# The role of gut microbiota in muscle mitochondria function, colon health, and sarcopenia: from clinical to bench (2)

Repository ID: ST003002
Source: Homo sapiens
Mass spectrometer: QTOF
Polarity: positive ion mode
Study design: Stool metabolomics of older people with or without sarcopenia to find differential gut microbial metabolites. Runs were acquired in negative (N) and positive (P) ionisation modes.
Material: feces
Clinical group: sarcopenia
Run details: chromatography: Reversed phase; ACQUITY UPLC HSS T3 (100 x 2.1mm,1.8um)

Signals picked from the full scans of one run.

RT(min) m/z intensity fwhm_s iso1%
2.97 167.070 5.8e2 3 -
2.97 264.136 4.1e2 4 -
2.98 174.113 1.1e3 4 -
2.98 207.065 9.1e2 6 -
2.98 183.102 5.7e2 8 -
2.98 169.049 4.9e2 2 -
2.98 267.175 4.8e2 4 -
2.98 411.106 4.6e2 3 -
2.98 111.080 3.9e2 4 -
2.98 318.153 3.7e2 2 -
2.99 395.130 1.5e3 4 21
2.99 390.175 1.3e3 4 28
2.99 196.094 1.1e3 3 -
2.99 281.101 8.7e2 5 -
2.99 193.170 7.9e2 4 -
2.99 90.056 6.8e2 2 -
2.99 278.140 5.6e2 2 -
2.99 237.110 5.0e2 29 -
2.99 235.095 3.9e2 8 -
2.99 328.185 3.4e2 3 -
2.99 91.015 2.9e2 5 -
3.00 321.094 1.3e3 6 -
3.00 316.186 8.4e2 2 -
3.00 325.185 7.9e2 4 -
3.00 340.211 4.7e2 3 -
3.00 337.068 4.0e2 5 -
3.00 317.149 3.3e2 6 -
3.01 126.091 1.1e3 3 -
3.01 389.171 7.6e2 3 -
3.01 293.100 5.0e2 3 -
3.01 326.171 3.8e2 2 -
3.01 283.115 3.0e2 5 -
3.01 428.248 3.0e2 2 -
3.02 273.181 1.4e3 3 21
3.02 291.132 1.1e3 3 -
3.02 548.197 9.9e2 3 -
3.02 433.203 5.4e2 2 -
3.02 569.125 5.2e2 16 -
3.02 336.155 4.1e2 4 -
3.02 324.185 3.1e2 3 -
3.02 255.114 1.4e3 4 -
3.02 191.116 4.1e2 2 -
3.02 161.108 3.9e2 2 -
3.02 93.070 3.9e2 5 -
3.03 247.105 1.2e3 3 -
3.03 168.065 8.4e2 2 -
3.03 265.105 8.0e2 21 -
3.03 179.117 7.2e2 2 -
3.03 113.097 6.2e2 4 -
3.03 95.085 4.8e2 17 -
3.03 113.986 4.7e2 3 -
3.03 483.146 3.9e2 4 -
3.03 273.124 3.7e2 3 -
3.03 319.165 3.6e2 8 -
3.03 367.187 3.6e2 6 -
3.03 304.166 3.3e2 4 -
3.04 223.044 1.1e3 4 -
3.04 109.064 5.6e2 38 -
3.04 283.065 3.9e2 2 -
3.05 126.067 7.0e2 3 -
3.05 223.095 5.7e2 24 -
3.05 196.107 4.7e2 2 -
3.05 350.171 4.2e2 4 -
3.05 217.154 3.7e2 3 -
3.05 307.116 3.0e2 4 -
3.06 402.233 1.1e3 2 -
3.06 407.188 8.4e2 3 -
3.06 323.195 4.1e2 16 -
3.06 297.190 4.0e2 3 -
3.06 79.055 3.7e2 16 -
3.06 597.272 3.3e2 5 -
3.07 224.176 1.5e3 3 -
3.07 211.095 5.8e2 25 -
3.07 310.168 3.1e2 3 -
3.07 113.964 2.9e2 7 -
3.07 168.081 6.0e2 2 -
3.07 236.164 5.4e2 3 -
3.07 286.249 4.3e2 2 -
3.07 321.216 3.9e2 4 -
3.07 188.070 3.0e2 3 -
3.08 214.086 1.3e3 3 23
3.08 201.993 7.0e2 3 -
3.08 187.027 6.5e2 3 -
3.08 168.033 5.7e2 3 -
3.08 363.105 5.4e2 3 -
3.08 143.073 3.4e2 2 -
3.09 194.154 9.0e2 4 -
3.09 70.065 7.8e2 3 -
3.09 193.085 6.3e2 6 -
3.09 251.090 4.8e2 35 -
3.09 296.185 4.3e2 3 -
3.09 243.019 4.0e2 2 -
3.09 184.096 3.9e2 12 -
3.09 185.049 3.4e2 2 -
3.10 291.165 7.6e2 3 -
3.10 318.154 3.7e2 2 -
3.10 184.006 3.5e2 2 -
3.11 264.123 9.3e2 3 -
3.11 279.170 6.8e2 5 -
3.11 239.139 6.2e2 3 -
